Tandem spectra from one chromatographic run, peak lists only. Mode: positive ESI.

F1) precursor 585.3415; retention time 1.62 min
585.3405|30 342.1691|11 341.1603|45 220.0833|4 219.0766|31 193.0974|19 159.1232|11 158.1176|100 149.0725|7 123.0933|11 114.0917|43

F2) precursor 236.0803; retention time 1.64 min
236.0805|40 231.9370|15 221.0676|21 214.0892|12 213.9225|100 203.9385|20 201.9225|18 193.0974|22 183.9121|17 178.0612|37 175.0890|13 173.0807|13 169.9329|14 163.0280|12 158.1175|18 155.0702|39 114.0917|67 111.0456|10

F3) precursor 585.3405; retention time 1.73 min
585.3391|30 342.1696|10 341.1603|45 305.1471|13 245.1875|5 219.0762|31 193.0978|14 159.1228|4 158.1176|100 149.0727|5 123.0933|12 114.0916|37

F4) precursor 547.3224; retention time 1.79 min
547.3226|28 303.1436|17 159.1214|10 158.1176|100 155.0703|32 114.0916|40 87.0446|13

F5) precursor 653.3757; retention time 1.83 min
653.3756|32 409.1978|6 193.0973|7 176.0905|3 175.0866|29 173.0818|4 159.1211|9 158.1176|100 155.0704|10 114.0916|40

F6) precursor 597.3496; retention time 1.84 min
597.3491|43 353.1705|14 277.1180|9 245.1859|9 238.0896|3 237.0868|21 220.0798|5 219.0764|37 193.0970|4 193.0607|3 175.0509|5 159.1211|10 158.1176|100 115.0950|3 114.0917|40

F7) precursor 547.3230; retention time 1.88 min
547.3224|28 303.1438|18 159.1211|8 158.1176|100 156.0734|4 155.0703|32 114.0917|39 87.0446|12

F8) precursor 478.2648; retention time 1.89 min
478.2718|9 440.4688|6 433.2091|41 333.1901|5 300.0131|6 258.1051|5 257.0992|100 201.1196|5 173.0823|7 168.1186|5 158.1179|36 155.0724|25 155.0604|7 140.0693|5 114.0929|35 81.9555|5

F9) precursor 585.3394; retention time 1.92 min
585.3384|27 342.1631|8 341.1609|41 331.1367|3 305.1470|3 245.1860|5 220.0804|4 219.0763|29 193.0970|19 159.1213|10 158.1176|100 149.0708|7 123.0917|9 115.0952|3 114.0916|37

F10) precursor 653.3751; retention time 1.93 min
653.3753|34 409.1968|5 222.1601|5 193.0973|5 175.0866|29 173.0814|5 159.1211|8 158.1175|100 155.0703|9 114.0916|41

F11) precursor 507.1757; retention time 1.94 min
292.0786|6 291.0748|43 274.0948|4 274.0714|13 273.0643|100 273.0241|3 181.0411|7 163.0276|21 158.1174|5 114.0917|8

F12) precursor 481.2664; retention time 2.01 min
481.2657|32 245.1862|9 238.0904|10 237.0869|81 193.0972|24 159.1211|9 158.1176|100 115.0952|3 114.0916|39

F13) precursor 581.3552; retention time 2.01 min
581.3546|44 337.1754|5 319.1650|6 245.1857|10 238.0902|9 237.0869|67 219.0763|7 193.0971|6 193.0608|9 175.0503|5 159.1210|9 158.1176|100 114.0916|37

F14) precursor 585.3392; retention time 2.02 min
585.3389|30 342.1643|10 341.1608|37 321.1419|3 245.1859|7 220.0838|3 219.0763|29 193.0973|21 159.1209|9 158.1176|100 149.0709|8 123.0919|10 114.0917|35 102.0926|4

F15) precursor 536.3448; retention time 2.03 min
536.3441|37 463.2635|3 293.1682|7 292.1653|40 245.1897|7 220.0798|12 219.0764|97 159.1211|10 158.1176|100 114.0916|36

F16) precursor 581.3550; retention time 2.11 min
581.3546|44 337.1758|5 319.1651|7 245.1859|11 238.0902|8 237.0870|64 219.0764|7 193.0972|7 193.0608|9 175.0502|5 159.1212|10 158.1176|100 114.0917|36

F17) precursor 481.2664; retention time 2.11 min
481.2675|27 245.1860|10 238.0902|13 237.0869|82 193.0973|24 159.1210|9 158.1176|100 114.0916|40

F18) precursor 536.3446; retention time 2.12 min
536.3441|32 463.2550|3 293.1687|8 292.1654|39 245.1855|8 220.0796|12 219.0764|96 159.1210|10 158.1176|100 114.0916|36

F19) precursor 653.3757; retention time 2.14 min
653.3753|33 409.1968|6 193.0972|6 176.0900|3 175.0866|28 173.0809|4 159.1211|9 158.1176|100 155.0703|8 114.0917|39

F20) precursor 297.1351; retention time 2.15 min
297.1346|6 261.1314|5 255.1337|9 236.1028|8 219.0763|10 193.0968|9 192.0767|26 173.0809|9 167.1066|7 158.1175|19 155.0702|6 150.0746|8 149.0710|100 123.0918|13 121.0761|4 114.0916|31 107.0706|9 89.0602|8

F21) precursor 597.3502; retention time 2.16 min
597.3496|28 354.1745|4 353.1705|22 277.1177|10 245.1860|8 237.0868|17 220.0799|4 219.0763|30 193.0969|4 193.0607|4 175.0501|3 159.1210|8 158.1175|100 114.0916|37

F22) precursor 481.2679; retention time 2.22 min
481.2730|19 437.2752|10 245.1857|10 238.0894|12 237.0869|88 237.0653|4 193.0974|38 159.1211|10 158.1175|100 114.0916|52

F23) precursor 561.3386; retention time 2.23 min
561.3382|28 318.1641|3 317.1593|15 159.1210|11 158.1176|100 155.0703|36 115.0951|4 114.0916|42 101.0601|13

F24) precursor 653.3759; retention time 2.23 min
653.3751|33 409.1979|6 193.0972|5 176.0900|3 175.0866|27 173.0809|5 159.1210|10 158.1175|100 155.0704|6 114.0916|42

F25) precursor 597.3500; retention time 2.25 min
597.3495|32 354.1743|5 353.1705|21 277.1179|8 245.1858|8 237.0869|19 220.0794|4 219.0763|28 193.0972|4 193.0607|5 175.0500|3 159.1210|9 158.1176|100 114.0916|37

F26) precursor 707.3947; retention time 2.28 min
707.3959|31 229.1065|4 173.0808|11 159.1210|9 158.1175|100 155.0703|17 129.0547|3 114.0916|39 111.0444|7

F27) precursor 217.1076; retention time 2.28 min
217.1070|68 199.0967|9 194.9435|14 174.0842|7 173.0809|71 158.1176|4 156.0736|10 155.0703|100 149.0710|10 129.0547|22 127.0755|7 123.0920|5 121.0763|4 114.0916|23 111.0443|53 101.0601|13 89.0602|8 83.0497|16

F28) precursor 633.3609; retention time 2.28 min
633.3589|31 389.1805|12 217.1067|5 173.0807|10 159.1210|9 158.1175|100 155.0702|29 114.0916|42 111.0444|4

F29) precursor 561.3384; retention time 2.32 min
561.3381|30 318.1680|3 317.1593|17 159.1213|9 158.1176|100 155.0703|31 114.0916|41 101.0601|13

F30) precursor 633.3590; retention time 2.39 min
633.3589|39 390.1830|3 389.1803|11 217.1068|4 173.0808|9 159.1211|8 158.1175|100 155.0702|29 114.0916|40 111.0443|4

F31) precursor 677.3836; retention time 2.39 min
677.3850|29 433.2067|8 217.1069|5 173.0808|8 159.1210|8 158.1175|100 156.0736|3 155.0702|33 114.0916|40 111.0444|4

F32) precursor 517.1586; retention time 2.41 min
320.0733|5 319.0697|34 302.0624|15 301.0591|100 273.0640|4

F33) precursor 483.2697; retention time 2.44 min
249.1595|12 193.0970|3 168.0850|10 167.0814|100 149.0709|13 121.0762|3 83.0861|20

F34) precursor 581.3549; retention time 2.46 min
581.3547|31 337.1756|10 319.1649|11 301.0587|6 245.1857|11 238.0900|9 237.0869|68 219.0764|6 193.0974|11 193.0608|13 175.0501|5 159.1210|11 158.1176|100 114.0916|42

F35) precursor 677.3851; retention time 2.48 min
677.3846|26 433.2065|7 217.1068|4 173.0807|11 159.1209|9 158.1174|100 155.0701|29 114.0915|41 111.0443|4

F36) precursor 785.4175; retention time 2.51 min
785.4185|25 325.1389|4 261.1332|3 219.0764|17 217.1068|5 173.0810|6 159.1212|8 158.1176|100 155.0701|13 114.0917|41

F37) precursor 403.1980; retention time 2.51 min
399.2501|7 361.1171|8 297.1346|9 273.0645|7 255.1339|14 251.0801|15 193.0971|28 167.0817|8 158.1176|29 155.0699|7 150.0746|8 149.0710|100 133.0862|9 123.0919|79 114.0917|20 107.0706|9 103.0757|14 89.0602|19

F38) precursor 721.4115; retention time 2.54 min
721.4112|26 477.2330|4 217.1070|5 173.0808|8 159.1210|9 158.1175|100 155.0703|29 114.0916|39 111.0443|4

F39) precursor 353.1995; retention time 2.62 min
193.0999|3 173.0833|3 158.1175|18 155.0703|8 147.1017|18 147.0471|5 135.0471|5 133.0863|6 129.0549|4 123.0935|4 114.0916|17 111.0456|5 109.0318|4 103.0758|100 99.0456|4 95.0166|5 89.0603|10 83.0504|3

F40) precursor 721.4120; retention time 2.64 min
721.4112|29 477.2325|4 217.1071|5 173.0809|8 159.1210|9 158.1176|100 155.0703|27 114.0916|39 111.0444|4

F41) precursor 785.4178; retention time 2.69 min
785.4173|25 325.1394|3 261.1331|4 219.0764|15 217.1071|4 173.0810|7 159.1211|9 158.1176|100 155.0703|17 114.0916|40 111.0443|3

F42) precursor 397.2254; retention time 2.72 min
191.0764|5 179.0763|4 158.1175|16 155.0701|6 149.0710|11 147.1016|11 147.0492|16 135.0490|7 123.0920|14 121.0317|5 114.0916|13 111.0457|5 109.0319|9 104.0803|4 103.0758|100 95.0165|17 89.0612|5 87.0447|5

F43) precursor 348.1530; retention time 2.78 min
348.1530|100 331.1261|3 233.0724|6 232.0692|49 217.1069|3 214.0587|3 189.0830|2 188.0795|24 175.0450|4 173.0810|2 158.1177|3 157.0836|3 155.0702|2 114.0916|5

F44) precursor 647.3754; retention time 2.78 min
647.3745|28 403.1960|12 191.0228|3 187.0964|8 159.1211|9 158.1176|100 156.0737|3 155.0703|38 114.0916|42 111.0444|4

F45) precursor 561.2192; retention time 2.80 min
282.1162|7 281.1129|43 238.0900|7 237.0868|58 220.0796|14 219.0763|100 193.0971|22 193.0608|6 175.0502|7 147.0552|3 107.0706|52 89.0602|26

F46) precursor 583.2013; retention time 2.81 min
304.0981|18 303.0949|100

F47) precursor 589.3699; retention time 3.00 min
589.3694|27 345.1905|14 159.1209|10 158.1175|100 156.0736|3 155.0702|37 129.0911|14 114.0916|40

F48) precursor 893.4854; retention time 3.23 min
893.4846|16 217.1069|7 173.0809|8 159.1210|8 158.1175|100 155.0702|31 114.0916|40 111.0443|5

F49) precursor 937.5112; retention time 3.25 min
937.5110|13 217.1070|5 173.0808|8 159.1210|8 158.1175|100 155.0703|33 114.0916|42 111.0444|6

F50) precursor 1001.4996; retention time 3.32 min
219.0765|11 217.1070|3 173.0811|6 159.1212|8 158.1176|100 155.0703|21 129.1024|3 114.0916|43 111.0444|4 84.0814|5

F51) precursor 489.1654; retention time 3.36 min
489.1646|74 362.1200|6 361.1167|34 317.0906|4 291.0748|10 274.0676|6 273.0642|37 255.0536|7 252.0834|10 251.0800|100 207.0538|5 181.0381|7 163.0277|27 158.1175|11 155.0702|9 149.0708|4 145.0168|5 114.0915|12

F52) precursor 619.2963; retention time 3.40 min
513.2338|11 403.1970|13 365.1706|19 297.1342|26 261.1332|11 259.1075|32 255.1337|22 233.1284|20 219.0762|19 217.1070|42 215.1178|21 213.1022|13 193.0971|24 173.0808|22 155.0702|35 149.0709|100 123.0918|99 111.0443|16

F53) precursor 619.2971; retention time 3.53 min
513.2333|11 403.1969|10 365.1706|18 297.1344|15 259.1075|24 255.1337|21 233.1284|21 219.0763|15 217.1069|40 215.1179|16 213.1021|9 193.0971|26 173.0809|21 155.0702|35 150.0748|8 149.0710|90 123.0919|100 111.0444|14

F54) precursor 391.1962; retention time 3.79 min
268.0832|10 261.1331|7 219.0758|5 217.1069|13 193.0607|10 173.0808|14 167.0338|9 158.1175|8 155.0701|28 150.0266|9 149.0233|100 114.0915|8 114.0632|8 113.0599|96 111.0443|10 103.0757|5 89.0602|4 83.0861|12

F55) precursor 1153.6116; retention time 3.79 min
1153.6105|6 217.1069|4 173.0807|7 159.1209|8 158.1174|100 155.0702|34 114.0916|41 111.0443|6 83.0497|3

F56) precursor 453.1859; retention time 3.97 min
453.1834|7 435.2214|6 325.1393|5 281.1129|7 261.1330|16 237.0866|12 236.0803|4 220.0795|15 219.0763|100 217.1069|28 175.0861|5 175.0502|7 173.0808|33 156.0736|9 155.0702|62 129.0546|6 111.0443|14 83.0497|5

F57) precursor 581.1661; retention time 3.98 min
581.1646|19 362.1201|12 361.1167|71 317.0902|5 291.0751|4 273.0643|22 259.1074|12 255.0537|5 252.0833|10 251.0800|100 217.1070|4 207.0540|4 193.0973|3 181.0383|6 173.0809|5 163.0277|20 155.0702|17 111.0443|4

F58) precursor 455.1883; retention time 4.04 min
455.1883|100

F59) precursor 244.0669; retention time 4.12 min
244.0665|87 205.0157|22 189.0483|40 181.0435|18 180.0429|56 178.9998|65 173.0808|14 167.0533|22 167.0352|25 158.0481|20 155.0702|100 145.0220|42 134.9739|21 116.9635|26 114.0916|81 111.0443|41 85.0653|31 83.0497|37

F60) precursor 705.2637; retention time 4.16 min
705.2640|100 489.1637|7 362.1197|8 361.1167|49 291.0751|18 289.2115|11 274.0677|7 273.0643|65 255.0538|9 252.0834|10 251.0800|99 181.0380|8 163.0276|25 158.1176|54 155.0702|30 114.0915|21 111.0444|7 103.0757|15

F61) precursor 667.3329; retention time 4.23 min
649.3062|8 434.2097|8 433.2068|27 389.1805|10 261.1332|9 218.1103|6 217.1069|52 200.2369|6 199.0966|4 174.0844|5 173.0808|50 156.0737|10 155.0702|100 129.0547|7 127.0755|4 111.0443|21 103.0757|4 83.0497|5

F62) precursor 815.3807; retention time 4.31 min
581.2714|8 434.2102|6 433.2071|25 389.1800|10 365.1707|27 261.1334|9 259.1076|32 217.1070|52 213.1022|15 193.0972|28 175.0863|6 175.0502|6 173.0809|47 156.0735|7 155.0703|100 149.0710|22 129.0548|7 111.0444|21

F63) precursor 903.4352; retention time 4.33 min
649.3066|9 433.2066|19 389.1807|5 365.1703|15 261.1332|10 259.1076|30 217.1070|39 213.1021|12 193.0971|24 175.0869|6 175.0503|6 173.0809|30 156.0737|9 155.0703|100 149.0710|19 129.0548|6 111.0444|17 83.0497|7

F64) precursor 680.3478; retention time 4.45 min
635.3027|10 617.2820|24 433.2149|10 401.1814|28 229.1107|9 219.0764|30 217.1071|53 185.0809|18 173.0810|56 158.1177|34 155.0703|100 129.0549|18 114.0917|23 111.0444|48 103.0758|27 101.0611|10 89.0603|15 83.0504|11

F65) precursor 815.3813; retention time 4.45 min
433.2066|22 389.1803|10 365.1705|25 303.1338|8 261.1333|8 260.1109|6 259.1075|39 231.1127|9 217.1070|48 213.1022|10 193.0971|28 175.0504|6 173.0808|51 156.0736|7 155.0702|100 149.0710|20 129.0547|8 111.0444|23

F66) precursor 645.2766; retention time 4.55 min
645.2766|14 366.1737|13 365.1704|53 281.1130|21 259.1076|25 255.1336|10 241.0968|10 220.0795|10 219.0763|82 217.1070|55 193.0971|47 175.0865|10 173.0808|27 155.0702|100 149.0709|56 111.0443|24 107.0706|18 89.0602|10

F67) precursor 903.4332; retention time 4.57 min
649.3059|9 433.2068|19 389.1806|6 365.1705|16 303.1339|6 261.1333|10 259.1076|33 231.1128|7 217.1070|37 213.1021|7 193.0972|21 173.0809|29 156.0736|8 155.0702|100 149.0710|17 129.0547|6 111.0443|17 83.0497|5

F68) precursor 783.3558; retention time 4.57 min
783.3539|17 618.2833|15 617.2805|38 433.2067|14 401.1805|36 365.1705|10 273.0967|13 259.1076|20 229.1069|13 217.1069|48 193.0973|16 185.0808|16 173.0808|61 155.0702|100 149.0709|23 129.0547|22 111.0443|51 83.0497|12

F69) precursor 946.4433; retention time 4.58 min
433.2068|15 408.1763|18 365.1704|17 261.1331|10 259.1075|17 255.1336|13 236.1029|7 219.0763|23 217.1070|41 198.0760|8 193.1000|16 192.0766|18 173.0808|28 156.0737|8 155.0702|100 149.0709|30 128.0707|22 111.0443|23

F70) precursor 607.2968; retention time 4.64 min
434.2100|5 433.2068|22 329.1591|8 261.1332|8 233.0915|7 219.0763|10 217.1069|25 175.0967|5 173.0809|24 156.0736|8 155.0702|87 149.0711|7 114.0917|6 114.0634|7 113.0600|100 111.0444|13 89.0601|6 83.0497|5

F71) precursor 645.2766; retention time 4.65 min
645.2766|11 366.1737|12 365.1705|55 323.1137|13 281.1130|24 261.1333|12 259.1075|37 220.0797|12 219.0763|98 217.1070|78 193.0971|53 175.0865|11 173.0809|37 155.0702|100 149.0709|67 111.0443|31 107.0706|23 89.0602|13

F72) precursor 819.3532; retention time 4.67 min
819.3517|100 703.3244|1 433.2090|3 389.1793|2 261.1370|2 219.0763|4 217.1071|9 173.0809|12 158.1199|1 156.0746|1 155.0702|32 129.0546|2 127.0763|1 114.0926|1 111.0444|7 89.0610|1 86.0975|1 83.0496|2

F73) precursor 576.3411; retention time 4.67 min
442.2164|5 441.2132|16 360.1383|10 359.1348|43 315.1448|6 219.0763|5 193.0971|5 168.0853|9 167.0815|100 158.1175|5 155.0702|12 149.0709|25 123.0918|19 114.0916|5 111.0444|5 103.0757|11 89.0602|5 83.0861|6

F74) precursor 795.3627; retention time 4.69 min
649.3060|5 434.2097|5 433.2065|19 389.1803|13 261.1332|4 259.1075|9 218.1103|5 217.1069|41 199.0965|4 193.0972|4 174.0842|5 173.0808|54 156.0736|8 155.0702|100 129.0547|6 111.0443|19 101.0601|3 83.0497|6

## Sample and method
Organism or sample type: Homo sapiens
Mass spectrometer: Q Exactive
Preparation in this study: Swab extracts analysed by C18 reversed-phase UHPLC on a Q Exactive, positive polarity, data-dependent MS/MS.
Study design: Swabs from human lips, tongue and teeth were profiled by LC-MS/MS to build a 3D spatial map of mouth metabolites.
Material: mouth swab
Method: C18 RP-UHPLC, Q Exactive, positive mode
Title: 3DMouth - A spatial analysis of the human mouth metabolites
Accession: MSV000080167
